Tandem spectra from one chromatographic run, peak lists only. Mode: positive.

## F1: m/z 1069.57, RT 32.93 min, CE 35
peak_mz = [365.41,405.33,423.40,441.32,549.20,566.47,567.08,581.45,584.91,599.32,617.04,713.20,725.12,731.18,742.94,761.16,906.86,923.13]
int = [5,20,75,7,8,7,44,80,14,15,3,6,79,8,26,3,3,100]

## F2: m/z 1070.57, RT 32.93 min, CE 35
peak_mz = [405.44,423.42,424.39,441.38,549.11,567.07,568.18,581.37,582.46,585.12,725.18,726.34,731.12,742.98,760.83,922.52,923.16,924.19]
int = [16,66,11,13,8,40,9,73,10,12,77,21,11,38,12,10,100,21]

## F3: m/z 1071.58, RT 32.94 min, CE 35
peak_mz = [405.41,423.36,424.38,567.00,568.00,581.38,582.35,585.09,599.24,725.16,726.26,730.99,742.49,743.18,744.08,761.01,923.16,924.12]
int = [10,58,15,46,18,42,21,16,10,61,22,12,12,31,11,9,100,43]

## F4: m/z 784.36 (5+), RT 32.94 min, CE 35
peak_mz = [759.43,765.15,905.22,906.09,919.36,931.53,938.16,941.71,943.38,944.09,944.92,948.69,949.43,951.39,952.27,953.03,955.77,956.56]
int = [4,17,2,3,9,4,5,3,5,29,8,8,4,3,8,5,99,100]

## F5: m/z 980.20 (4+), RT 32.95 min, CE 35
peak_mz = [929.67,933.94,934.74,951.35,952.28,955.74,956.52,957.39,1154.42,1206.67,1207.42,1215.55,1216.27,1217.17,1264.29,1268.17,1273.99,1275.01]
int = [19,34,28,15,16,27,18,24,24,17,16,17,100,38,17,16,69,43]

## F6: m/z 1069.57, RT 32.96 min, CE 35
peak_mz = [365.46,405.38,422.82,423.44,441.34,548.66,549.37,566.46,567.07,581.40,585.07,599.29,713.27,725.10,731.07,742.96,760.94,923.15]
int = [6,24,6,78,10,4,5,8,39,81,13,18,5,87,9,30,9,100]

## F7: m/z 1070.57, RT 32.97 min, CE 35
peak_mz = [405.46,423.36,424.50,441.20,549.10,567.00,581.30,582.27,584.94,599.31,725.11,726.29,731.07,742.49,743.11,760.84,923.13,924.25]
int = [17,66,9,11,13,54,64,13,17,16,94,17,19,11,30,7,100,25]

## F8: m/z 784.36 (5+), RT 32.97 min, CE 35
peak_mz = [765.18,905.46,909.49,912.98,919.50,923.79,931.82,938.69,943.43,944.26,945.29,948.36,949.14,951.21,952.18,953.02,955.73,956.52]
int = [14,3,3,4,3,3,6,8,8,35,5,6,7,5,11,4,89,100]

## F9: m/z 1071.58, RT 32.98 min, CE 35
peak_mz = [405.48,423.41,424.36,441.20,566.97,567.94,581.32,582.43,585.12,599.31,725.15,726.15,730.98,742.99,744.03,760.98,923.12,924.21]
int = [11,52,20,7,47,18,44,23,17,11,66,31,14,38,16,9,100,45]

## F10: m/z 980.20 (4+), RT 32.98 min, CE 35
peak_mz = [929.48,934.12,934.90,948.97,952.08,955.89,1153.96,1183.30,1202.21,1206.63,1207.50,1211.69,1216.24,1217.22,1258.76,1268.09,1269.33,1274.34]
int = [15,53,19,14,21,36,19,18,13,16,18,15,100,38,14,14,15,86]

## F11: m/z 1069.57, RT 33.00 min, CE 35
peak_mz = [365.27,405.42,423.39,441.44,549.36,566.54,567.17,581.45,584.53,585.21,599.36,712.96,725.17,731.21,742.93,760.52,761.17,923.05]
int = [8,24,92,10,5,3,48,89,6,13,16,6,88,15,33,3,4,100]

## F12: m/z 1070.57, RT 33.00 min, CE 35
peak_mz = [405.42,423.36,424.43,441.38,567.01,567.96,581.36,582.42,585.11,599.23,725.12,726.18,731.16,743.03,760.80,922.62,923.23,924.29]
int = [17,81,14,9,63,8,64,14,21,13,92,14,10,37,11,14,100,23]

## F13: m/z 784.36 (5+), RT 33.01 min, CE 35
peak_mz = [759.37,765.00,765.61,919.31,938.08,939.26,943.93,944.75,948.58,949.29,951.41,952.32,953.13,955.41,956.23]
int = [3,7,3,4,5,2,17,8,2,3,3,7,3,10,100]

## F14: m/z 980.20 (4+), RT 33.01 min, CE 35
peak_mz = [927.33,929.75,934.44,935.33,951.81,952.59,956.10,1154.12,1201.39,1206.71,1212.36,1215.77,1216.62,1224.94,1268.49,1273.90,1274.67,1275.87]
int = [16,28,76,19,19,16,47,22,21,34,20,67,100,17,18,40,71,16]

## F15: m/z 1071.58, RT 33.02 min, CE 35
peak_mz = [405.47,423.31,424.32,566.99,567.98,581.34,582.40,585.11,599.30,725.14,726.18,730.94,731.88,743.07,744.07,760.97,923.15,924.29]
int = [12,60,23,46,17,44,26,16,11,76,36,10,7,39,13,11,100,59]

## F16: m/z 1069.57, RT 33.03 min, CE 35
peak_mz = [365.34,405.45,423.35,441.46,548.76,549.43,566.33,567.14,581.35,584.96,599.29,725.07,731.22,742.61,743.26,761.02,922.56,923.18]
int = [7,28,92,6,3,5,5,52,93,12,14,83,9,15,26,6,8,100]

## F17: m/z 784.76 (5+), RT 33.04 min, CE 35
peak_mz = [764.98,919.07,919.70,931.20,938.62,943.93,944.70,948.71,949.40,951.44,952.39,955.40,956.18]
int = [10,2,3,2,3,13,7,3,3,4,4,7,100]

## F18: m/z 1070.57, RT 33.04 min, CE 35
peak_mz = [405.37,423.37,424.45,441.35,549.07,567.03,581.35,582.44,585.06,599.41,725.20,726.31,731.08,742.93,744.08,761.04,923.12,924.13]
int = [16,68,5,7,7,47,54,9,13,13,78,10,11,35,5,5,100,9]

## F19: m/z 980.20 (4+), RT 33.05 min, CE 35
peak_mz = [919.22,927.00,930.29,934.03,934.81,948.66,950.35,955.78,956.55,1154.31,1206.48,1207.39,1210.11,1216.05,1216.85,1273.99,1274.72,1275.55]
int = [19,24,27,53,48,18,18,31,38,25,25,28,22,100,61,49,22,17]

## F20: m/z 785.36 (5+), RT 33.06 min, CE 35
peak_mz = [765.02,919.30,938.20,943.52,944.31,949.20,951.96,952.82,956.21]
int = [10,4,3,3,23,4,2,4,100]

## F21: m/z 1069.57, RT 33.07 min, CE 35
peak_mz = [365.15,405.55,423.41,441.37,549.35,566.93,581.46,584.03,585.09,599.40,617.40,725.14,730.71,731.31,742.98,760.54,922.50,923.22]
int = [9,19,87,9,7,49,89,3,18,20,4,88,7,5,44,8,5,100]

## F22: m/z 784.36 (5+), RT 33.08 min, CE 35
peak_mz = [765.12,905.14,919.00,919.96,937.27,938.10,938.99,941.51,943.54,944.21,948.80,949.44,951.49,952.46,955.54,956.28]
int = [12,3,3,2,3,5,3,2,3,24,4,2,3,9,25,100]

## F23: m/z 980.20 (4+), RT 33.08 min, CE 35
peak_mz = [927.44,929.47,934.04,934.74,951.81,955.92,956.98,1153.59,1201.36,1206.56,1208.19,1215.69,1216.42,1217.15,1224.96,1268.44,1274.11,1275.12]
int = [27,28,92,48,36,78,31,21,32,24,21,67,100,34,27,21,70,79]

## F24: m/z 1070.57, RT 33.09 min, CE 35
peak_mz = [405.48,423.36,424.39,441.45,566.98,568.05,581.40,582.50,584.93,599.30,725.15,726.28,731.12,743.00,744.04,761.08,923.13,924.23]
int = [12,70,9,6,41,9,59,15,14,10,74,12,9,27,6,6,100,20]

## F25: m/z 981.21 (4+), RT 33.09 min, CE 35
peak_mz = [929.64,933.72,934.45,948.85,950.22,951.23,956.00,957.25,1154.25,1201.02,1206.15,1206.99,1216.00,1216.84,1264.58,1268.13,1273.89,1274.85]
int = [21,45,55,31,23,33,48,26,19,24,25,31,100,72,18,22,70,58]

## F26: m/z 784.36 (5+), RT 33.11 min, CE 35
peak_mz = [742.36,765.14,919.45,937.85,938.86,943.42,944.24,948.72,951.72,952.51,953.27,955.67,956.43]
int = [2,7,5,4,3,3,32,5,9,8,2,56,100]

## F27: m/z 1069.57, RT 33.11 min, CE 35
peak_mz = [365.19,405.44,423.44,441.34,549.27,566.49,567.09,581.49,585.08,599.28,724.64,725.29,730.97,743.10,760.67,907.11,923.09,966.81]
int = [4,16,81,9,5,10,34,70,13,18,8,67,12,27,7,5,100,6]

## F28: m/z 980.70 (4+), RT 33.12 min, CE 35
peak_mz = [929.59,934.18,934.88,937.36,951.23,952.09,955.91,1154.13,1201.12,1206.76,1216.09,1217.05,1225.31,1258.12,1258.94,1264.48,1274.24,1275.02]
int = [20,95,20,20,31,37,56,20,24,40,100,36,22,20,20,22,66,23]

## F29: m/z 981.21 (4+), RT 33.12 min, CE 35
peak_mz = [929.82,934.07,934.77,937.02,943.92,951.18,956.08,957.33,962.65,1154.02,1154.81,1206.51,1212.52,1215.87,1216.63,1217.47,1268.15,1274.20]
int = [36,74,29,23,24,33,74,34,21,29,22,21,35,81,100,35,25,94]

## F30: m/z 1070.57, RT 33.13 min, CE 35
peak_mz = [405.41,423.37,424.51,441.33,566.33,567.08,568.11,581.34,582.53,584.90,599.34,725.18,726.25,731.11,742.91,743.98,923.11,924.22]
int = [15,70,9,6,5,40,7,56,14,16,10,76,17,8,36,7,100,15]

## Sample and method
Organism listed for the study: Glycine max
MS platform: LTQ-FT (Thermo Fisher Scientific)
This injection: tissue: green seed; organism: Glycine max; cultivar: Kamogawashichiri
Data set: Comparison of seed metabolites among soybean varieties
Accession: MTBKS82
